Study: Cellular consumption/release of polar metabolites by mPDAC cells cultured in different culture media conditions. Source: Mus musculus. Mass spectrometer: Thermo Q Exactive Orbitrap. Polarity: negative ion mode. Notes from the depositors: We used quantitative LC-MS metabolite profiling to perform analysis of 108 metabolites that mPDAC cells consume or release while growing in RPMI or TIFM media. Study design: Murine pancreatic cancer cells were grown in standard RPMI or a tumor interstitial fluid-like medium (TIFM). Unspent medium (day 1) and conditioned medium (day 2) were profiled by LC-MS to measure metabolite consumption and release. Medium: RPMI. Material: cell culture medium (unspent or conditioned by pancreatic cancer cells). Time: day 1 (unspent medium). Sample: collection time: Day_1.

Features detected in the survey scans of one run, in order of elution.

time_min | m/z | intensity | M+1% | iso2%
11.82 | 504.870 | 1.4e5 | 26 | 19
11.82 | 175.948 | 1.2e5 | - | -
11.82 | 235.915 | 6.6e4 | - | -
11.82 | 434.879 | 3.1e4 | - | -
11.82 | 307.119 | 3.0e4 | - | -
11.82 | 338.890 | 2.5e4 | - | -
11.82 | 416.867 | 2.3e4 | - | -
11.82 | 552.028 | 2.0e4 | - | -
11.82 | 294.908 | 2.0e4 | - | -
11.82 | 167.058 | 1.9e4 | - | -
11.84 | 271.936 | 6.1e4 | 27 | -
11.84 | 94.994 | 4.7e4 | - | -
11.84 | 238.912 | 3.3e4 | - | -
11.84 | 606.228 | 3.2e4 | - | -
11.84 | 327.073 | 2.1e4 | - | -
11.86 | 396.073 | 1.0e5 | 22 | -
11.86 | 329.142 | 8.7e4 | - | -
11.86 | 313.893 | 8.5e4 | - | -
11.86 | 356.901 | 6.4e4 | - | -
11.86 | 167.999 | 2.7e4 | - | -
11.86 | 215.058 | 2.0e4 | - | -
11.86 | 340.995 | 1.8e4 | - | -
11.88 | 254.923 | 1.6e5 | - | -
11.88 | 76.971 | 1.5e5 | - | -
11.88 | 265.975 | 1.0e5 | - | -
11.88 | 298.095 | 1.0e5 | - | -
11.88 | 176.945 | 9.3e4 | - | -
11.88 | 409.882 | 6.6e4 | - | -
11.88 | 474.051 | 5.4e4 | - | -
11.88 | 147.040 | 2.7e4 | - | -
11.88 | 174.940 | 2.6e4 | - | -
11.88 | 314.968 | 2.1e4 | - | -
11.90 | 332.901 | 1.0e5 | - | -
11.90 | 343.953 | 4.6e4 | - | -
11.90 | 361.964 | 3.7e4 | - | -
11.90 | 429.889 | 1.8e4 | - | -
11.92 | 180.054 | 1.3e5 | - | -
11.92 | 96.961 | 7.9e4 | - | -
11.92 | 294.882 | 4.9e4 | - | -
11.92 | 314.890 | 4.2e4 | - | -
11.92 | 391.871 | 3.0e4 | - | -
11.92 | 314.123 | 2.7e4 | - | -
11.92 | 436.041 | 2.2e4 | - | -
11.92 | 421.931 | 1.9e4 | - | -
11.94 | 136.041 | 5.8e4 | - | -
11.94 | 325.187 | 3.6e4 | - | -
11.94 | 335.068 | 2.2e4 | - | -
11.94 | 229.954 | 2.1e4 | - | -
11.94 | 480.832 | 1.9e4 | - | -
11.94 | 360.872 | 1.8e4 | - | -
11.96 | 265.044 | 5.9e4 | - | -
11.96 | 224.918 | 4.9e4 | - | -
11.96 | 311.171 | 4.3e4 | - | -
11.96 | 234.961 | 4.2e4 | - | -
11.96 | 425.084 | 3.0e4 | - | -
11.96 | 312.939 | 2.9e4 | - | -
11.96 | 291.972 | 2.9e4 | - | -
11.96 | 152.003 | 1.9e4 | - | -
11.98 | 156.983 | 1.3e5 | - | -
11.98 | 369.949 | 3.3e4 | - | -
11.98 | 444.904 | 2.8e4 | - | -
11.98 | 297.155 | 1.9e4 | - | -
11.98 | 265.150 | 1.9e4 | - | -
12.00 | 410.880 | 3.3e4 | - | -
12.00 | 386.147 | 2.5e4 | - | -
12.00 | 439.011 | 2.1e4 | - | -
12.02 | 196.930 | 3.0e4 | - | -
12.02 | 242.105 | 2.3e4 | - | -
12.02 | 339.203 | 2.0e4 | - | -
12.02 | 268.948 | 1.9e4 | - | -
12.04 | 538.113 | 3.9e4 | - | -
12.04 | 116.036 | 3.5e4 | - | -
12.04 | 253.885 | 2.4e4 | - | -
12.06 | 159.540 | 3.6e4 | - | -
12.06 | 236.990 | 3.5e4 | - | -
12.06 | 285.124 | 2.7e4 | - | -
12.06 | 350.362 | 1.8e4 | - | -
12.08 | 310.011 | 2.7e4 | - | -
12.08 | 400.865 | 2.4e4 | - | -
12.08 | 270.113 | 1.8e4 | - | -
12.10 | 221.033 | 1.5e5 | - | -
12.10 | 115.004 | 5.1e4 | - | -
12.10 | 236.931 | 2.8e4 | - | -
12.10 | 220.025 | 1.9e4 | - | -
12.12 | 76.971 | 1.8e5 | - | -
12.12 | 276.104 | 1.1e5 | - | -
12.12 | 219.564 | 1.1e5 | 22 | -
12.12 | 350.097 | 6.7e4 | - | -
12.12 | 614.104 | 3.9e4 | - | -
12.12 | 692.083 | 3.5e4 | - | -
12.12 | 118.999 | 3.1e4 | - | -
12.12 | 638.157 | 2.5e4 | - | -
12.12 | 316.889 | 2.1e4 | - | -
12.12 | 523.373 | 1.9e4 | - | -
12.12 | 143.072 | 1.9e4 | - | -
12.14 | 132.031 | 1.2e5 | - | -
12.14 | 104.004 | 3.5e4 | - | -
12.14 | 127.898 | 1.8e4 | - | -
12.16 | 94.994 | 5.9e4 | - | -
12.16 | 277.966 | 3.3e4 | - | -
12.16 | 122.010 | 2.7e4 | - | -
12.16 | 227.131 | 2.4e4 | - | -
12.16 | 135.031 | 2.3e4 | - | -
12.18 | 149.010 | 6.3e4 | - | -
12.18 | 142.052 | 2.2e4 | - | -
12.18 | 167.014 | 1.9e4 | - | -
12.20 | 231.943 | 4.9e4 | - | -
12.20 | 154.063 | 2.9e4 | - | -
12.20 | 127.012 | 2.6e4 | - | -
12.20 | 133.993 | 2.2e4 | - | -
12.20 | 164.037 | 1.8e4 | - | -
12.20 | 294.403 | 1.8e4 | - | -
12.20 | 144.031 | 1.8e4 | - | -
12.22 | 137.942 | 6.7e4 | - | -
12.22 | 236.955 | 2.8e4 | - | -
12.22 | 209.032 | 2.7e4 | - | -
12.22 | 140.073 | 2.4e4 | - | -
12.22 | 865.173 | 2.4e4 | - | -
12.24 | 76.971 | 2.1e5 | - | -
12.24 | 96.978 | 2.1e5 | - | -
12.24 | 286.914 | 9.0e4 | - | -
12.24 | 80.917 | 5.3e4 | - | -
12.24 | 330.864 | 4.5e4 | - | -
12.24 | 335.066 | 3.1e4 | - | -
12.24 | 134.866 | 2.1e4 | - | -
12.24 | 91.023 | 1.8e4 | - | -
12.26 | 94.993 | 5.2e4 | - | -
12.26 | 499.153 | 2.8e4 | - | -
12.26 | 160.063 | 2.0e4 | - | -
12.26 | 662.390 | 1.9e4 | - | -
12.28 | 252.886 | 1.9e5 | - | -
12.28 | 307.153 | 8.8e4 | - | -
12.28 | 188.094 | 5.6e4 | - | -
12.28 | 485.137 | 3.9e4 | - | -
12.28 | 474.846 | 3.7e4 | - | -
12.28 | 302.003 | 2.1e4 | - | -
12.28 | 189.078 | 2.1e4 | - | -
12.28 | 236.923 | 2.0e4 | - | -
12.28 | 123.990 | 1.9e4 | - | -
12.30 | 254.884 | 2.0e5 | - | -
12.30 | 411.093 | 1.4e5 | - | -
12.30 | 298.120 | 1.1e5 | - | -
12.30 | 414.879 | 5.7e4 | 33 | -
12.30 | 255.884 | 3.0e4 | - | -
12.30 | 562.861 | 2.9e4 | - | -
12.30 | 132.869 | 2.8e4 | - | -
12.30 | 190.037 | 2.1e4 | - | -
12.32 | 362.061 | 3.1e4 | - | -
12.32 | 372.869 | 1.9e4 | - | -
12.32 | 116.960 | 1.8e4 | - | -
12.32 | 159.596 | 1.8e4 | - | -
12.34 | 114.020 | 2.1e4 | - | -
12.36 | 159.533 | 2.8e4 | - | -
12.36 | 371.871 | 2.8e4 | - | -
12.36 | 284.093 | 2.5e4 | - | -
12.36 | 475.846 | 2.4e4 | - | -
12.38 | 212.061 | 1.7e5 | - | -
12.38 | 240.075 | 1.4e5 | - | -
12.38 | 169.987 | 1.0e5 | - | -
12.38 | 233.926 | 8.6e4 | - | -
12.38 | 147.040 | 8.5e4 | - | -
12.38 | 255.094 | 5.6e4 | - | -
12.38 | 312.902 | 4.2e4 | - | -
12.38 | 201.967 | 3.5e4 | - | -
12.38 | 396.868 | 2.7e4 | - | -
12.38 | 172.967 | 2.7e4 | - | -
12.38 | 489.070 | 2.4e4 | - | -
12.38 | 127.949 | 2.2e4 | - | -
12.38 | 136.937 | 2.1e4 | - | -
12.38 | 173.047 | 2.1e4 | - | -
12.40 | 243.049 | 9.5e4 | - | -
12.40 | 311.904 | 7.4e4 | - | -
12.40 | 174.963 | 5.3e4 | - | -
12.40 | 78.919 | 4.7e4 | - | -
12.40 | 299.112 | 3.5e4 | - | -
12.40 | 653.199 | 2.7e4 | - | -
12.43 | 631.218 | 1.9e5 | - | -
12.43 | 203.058 | 3.4e4 | - | -
12.43 | 630.214 | 3.1e4 | - | -
12.43 | 288.012 | 2.9e4 | - | -
12.43 | 335.030 | 2.5e4 | - | -
12.43 | 247.964 | 2.3e4 | - | -
12.43 | 168.983 | 2.1e4 | - | -
12.43 | 675.183 | 1.9e4 | - | -
12.45 | 353.152 | 1.0e5 | - | -
12.45 | 314.603 | 2.1e4 | - | -
12.45 | 865.184 | 1.9e4 | - | -
12.47 | 285.124 | 1.3e5 | - | -
12.47 | 370.872 | 8.7e4 | - | -
12.47 | 337.901 | 2.7e4 | - | -
12.47 | 184.038 | 2.5e4 | - | -
12.47 | 134.974 | 2.4e4 | - | -
12.47 | 293.893 | 2.1e4 | - | -
12.49 | 315.105 | 1.2e5 | - | -
12.49 | 94.994 | 5.2e4 | - | -
12.49 | 253.078 | 1.9e4 | - | -
12.49 | 633.214 | 1.8e4 | - | -
12.51 | 342.940 | 3.9e4 | - | -
12.51 | 368.937 | 2.0e4 | - | -
12.51 | 145.015 | 1.9e4 | - | -
12.53 | 90.995 | 1.5e5 | - | -
12.53 | 264.962 | 1.2e5 | - | -
12.53 | 340.933 | 9.3e4 | 19 | -
12.53 | 332.862 | 4.9e4 | - | -
12.53 | 335.905 | 3.3e4 | - | -
12.53 | 155.948 | 3.0e4 | - | -
12.53 | 211.933 | 2.4e4 | - | -
12.53 | 264.910 | 2.4e4 | - | -
12.53 | 163.026 | 2.0e4 | - | -
12.53 | 242.105 | 2.0e4 | - | -
12.53 | 339.203 | 1.9e4 | - | -
12.55 | 270.105 | 2.1e5 | - | -
12.55 | 210.933 | 1.9e5 | - | -
12.55 | 288.952 | 1.2e5 | - | -
12.55 | 406.906 | 1.1e5 | 24 | -
12.55 | 210.974 | 6.4e4 | - | -
12.55 | 290.958 | 6.3e4 | - | -
12.55 | 234.923 | 6.1e4 | - | -
12.55 | 313.933 | 6.0e4 | - | -
12.55 | 158.011 | 5.8e4 | - | -
12.55 | 288.911 | 4.9e4 | - | -
12.55 | 115.004 | 4.6e4 | - | -
12.55 | 196.905 | 4.0e4 | - | -
12.55 | 412.095 | 2.6e4 | - | -
12.55 | 274.882 | 2.5e4 | - | -
12.55 | 351.109 | 2.3e4 | - | -
12.55 | 94.973 | 2.3e4 | - | -
12.55 | 237.952 | 1.9e4 | - | -
12.55 | 209.978 | 1.9e4 | - | -
12.57 | 292.894 | 1.1e5 | - | -
12.57 | 78.960 | 6.1e4 | - | -
12.57 | 78.919 | 5.0e4 | - | -
12.57 | 366.930 | 4.4e4 | - | -
12.57 | 209.936 | 4.1e4 | - | -
12.57 | 287.955 | 3.0e4 | - | -
12.57 | 212.981 | 2.7e4 | - | -
12.57 | 320.898 | 2.5e4 | - | -
12.57 | 294.907 | 2.4e4 | - | -
12.57 | 264.952 | 2.3e4 | - | -
12.57 | 263.954 | 2.2e4 | - | -
12.57 | 418.911 | 2.1e4 | - | -
12.57 | 215.058 | 2.1e4 | - | -
12.57 | 200.953 | 2.0e4 | - | -
12.57 | 444.907 | 1.9e4 | - | -
12.57 | 467.144 | 1.9e4 | - | -
12.57 | 513.168 | 1.8e4 | - | -
12.59 | 255.086 | 1.2e5 | - | -
12.59 | 492.856 | 1.8e4 | - | -
12.61 | 135.946 | 1.8e5 | - | -
12.61 | 336.901 | 1.1e5 | - | -
12.61 | 484.883 | 7.0e4 | - | -
12.61 | 247.059 | 6.3e4 | - | -
12.61 | 94.993 | 6.1e4 | - | -
12.61 | 189.042 | 4.3e4 | - | -
12.61 | 408.903 | 1.9e4 | - | -
12.61 | 86.025 | 1.9e4 | - | -
12.63 | 534.064 | 3.0e4 | - | -
12.63 | 94.986 | 2.0e4 | - | -
12.65 | 157.052 | 2.5e4 | - | -
12.67 | 456.087 | 4.6e4 | - | -
12.69 | 426.883 | 1.6e5 | 24 | 19
12.69 | 94.994 | 5.9e4 | - | -
12.69 | 97.960 | 5.9e4 | - | -
12.69 | 238.903 | 2.6e4 | - | -
12.69 | 336.871 | 2.3e4 | - | -
12.69 | 186.967 | 1.8e4 | - | -
12.71 | 254.913 | 1.5e5 | - | -
12.71 | 176.935 | 1.4e5 | - | -
12.71 | 272.916 | 1.2e5 | - | -
12.71 | 254.906 | 5.6e4 | - | -
12.71 | 90.019 | 4.8e4 | - | -
12.71 | 216.920 | 3.6e4 | - | -
12.71 | 296.924 | 3.4e4 | - | -
12.71 | 79.958 | 2.5e4 | - | -
12.71 | 217.950 | 2.0e4 | - | -
12.71 | 218.907 | 2.0e4 | - | -
12.71 | 335.094 | 1.9e4 | - | -
12.73 | 253.916 | 1.7e5 | - | -
12.73 | 175.938 | 1.3e5 | - | -
12.73 | 452.880 | 4.3e4 | - | -
12.73 | 408.872 | 4.0e4 | - | -
12.73 | 260.875 | 3.9e4 | - | -
12.73 | 274.920 | 2.9e4 | - | -
12.75 | 377.998 | 2.1e5 | - | -
12.75 | 295.009 | 1.6e5 | - | -
12.75 | 134.037 | 1.5e5 | - | -
12.75 | 118.943 | 1.2e5 | - | -
12.75 | 196.934 | 9.2e4 | - | -
12.75 | 218.946 | 7.2e4 | - | -
12.75 | 374.902 | 7.1e4 | - | -
12.75 | 195.928 | 5.7e4 | - | -
12.75 | 455.975 | 4.4e4 | - | -
12.75 | 238.893 | 4.4e4 | - | -
12.75 | 192.949 | 4.1e4 | - | -
12.75 | 332.891 | 3.6e4 | - | -
12.75 | 424.042 | 3.5e4 | - | -
12.75 | 336.861 | 3.4e4 | - | -
12.75 | 224.908 | 3.2e4 | - | -
12.75 | 104.004 | 2.8e4 | - | -
12.75 | 356.891 | 2.7e4 | - | -
12.75 | 176.918 | 2.3e4 | - | -
12.75 | 178.027 | 2.3e4 | - | -
12.75 | 423.940 | 2.0e4 | - | -
12.75 | 301.904 | 1.9e4 | - | -
12.77 | 138.972 | 1.7e5 | - | -
12.77 | 158.936 | 6.7e4 | - | -
12.77 | 331.894 | 4.9e4 | - | -
12.77 | 217.986 | 2.6e4 | - | -
12.77 | 523.373 | 2.5e4 | - | -
12.77 | 133.925 | 2.1e4 | - | -
12.77 | 423.934 | 2.1e4 | - | -
12.79 | 197.029 | 1.0e5 | - | -
12.79 | 294.996 | 5.2e4 | - | -
12.79 | 173.011 | 4.8e4 | - | -
12.79 | 372.974 | 4.4e4 | - | -
12.79 | 350.360 | 2.2e4 | - | -
12.79 | 167.051 | 2.0e4 | - | -
12.79 | 523.381 | 1.9e4 | - | -
12.81 | 456.972 | 1.2e5 | 18 | -
12.81 | 302.015 | 6.6e4 | 33 | -
12.81 | 195.035 | 6.4e4 | - | -
12.81 | 865.178 | 2.9e4 | - | -
12.81 | 303.013 | 2.8e4 | - | -
12.81 | 753.669 | 1.9e4 | - | -
12.81 | 154.088 | 1.9e4 | - | -
12.83 | 194.050 | 9.4e4 | - | -
12.83 | 89.044 | 6.0e4 | - | -
12.83 | 394.013 | 4.8e4 | - | -
12.83 | 638.132 | 3.5e4 | - | -
12.83 | 111.010 | 3.1e4 | - | -
12.83 | 152.048 | 2.8e4 | - | -
12.83 | 166.995 | 2.7e4 | - | -
12.83 | 140.967 | 2.2e4 | - | -
12.83 | 506.351 | 1.9e4 | - | -
12.83 | 159.594 | 1.9e4 | - | -
12.85 | 90.019 | 1.1e5 | - | -
12.85 | 159.477 | 2.5e4 | - | -
12.85 | 159.597 | 2.1e4 | - | -
12.85 | 586.763 | 2.1e4 | - | -
12.87 | 252.926 | 1.7e5 | - | -
12.87 | 272.073 | 7.9e4 | - | -
12.87 | 197.053 | 7.7e4 | - | -
12.87 | 214.065 | 5.5e4 | - | -
12.87 | 316.035 | 5.5e4 | - | -
12.87 | 197.070 | 5.5e4 | - | -
12.87 | 175.026 | 4.4e4 | - | -
12.87 | 426.893 | 2.4e4 | - | -
12.87 | 340.995 | 2.3e4 | - | -
12.87 | 150.032 | 2.2e4 | - | -
12.89 | 94.985 | 7.6e4 | 15 | -
12.89 | 348.915 | 5.9e4 | - | -
12.89 | 197.016 | 4.1e4 | - | -
12.89 | 340.933 | 3.4e4 | - | -
12.89 | 237.555 | 2.4e4 | - | -
12.89 | 94.972 | 2.2e4 | - | -
12.89 | 408.882 | 1.9e4 | - | -
12.91 | 159.537 | 3.7e4 | - | -
12.91 | 629.056 | 2.4e4 | - | -
12.91 | 143.072 | 1.9e4 | - | -
12.93 | 94.993 | 5.8e4 | - | -
12.93 | 172.950 | 4.2e4 | - | -
12.93 | 337.901 | 2.4e4 | - | -
12.93 | 136.937 | 2.1e4 | - | -
12.93 | 196.931 | 1.8e4 | - | -
12.97 | 172.971 | 4.5e4 | - | -
12.97 | 501.175 | 2.6e4 | - | -
12.97 | 104.529 | 2.1e4 | - | -
12.97 | 86.685 | 2.0e4 | - | -
12.97 | 227.072 | 1.8e4 | - | -
12.99 | 172.967 | 4.6e4 | - | -
12.99 | 112.986 | 1.9e4 | - | -
12.99 | 135.097 | 1.8e4 | - | -
13.01 | 115.004 | 4.3e4 | - | -
13.01 | 154.063 | 3.4e4 | - | -
13.01 | 136.963 | 2.1e4 | - | -
13.03 | 310.067 | 1.6e5 | - | -
13.03 | 127.012 | 2.4e4 | - | -
13.03 | 241.967 | 2.0e4 | - | -
13.03 | 114.020 | 2.0e4 | - | -
13.03 | 360.891 | 1.9e4 | - | -
13.03 | 238.110 | 1.9e4 | - | -
13.05 | 305.050 | 2.0e5 | 13 | -
13.05 | 158.945 | 4.9e4 | - | -
13.05 | 256.238 | 2.3e4 | - | -
13.05 | 118.052 | 2.2e4 | - | -
13.05 | 335.048 | 2.1e4 | - | -
13.05 | 121.042 | 1.9e4 | - | -
13.05 | 311.066 | 1.9e4 | - | -
13.07 | 172.951 | 6.6e4 | - | -
13.07 | 383.028 | 2.9e4 | - | -
13.07 | 334.101 | 2.8e4 | - | -
13.07 | 314.933 | 2.8e4 | - | -
13.07 | 74.994 | 2.3e4 | - | -
13.07 | 77.970 | 2.0e4 | - | -
13.07 | 331.002 | 1.9e4 | - | -
13.09 | 210.902 | 2.1e4 | - | -
13.11 | 662.405 | 2.0e4 | - | -
13.13 | 215.965 | 2.4e4 | - | -
13.15 | 77.015 | 4.8e4 | - | -
13.15 | 115.004 | 4.3e4 | - | -
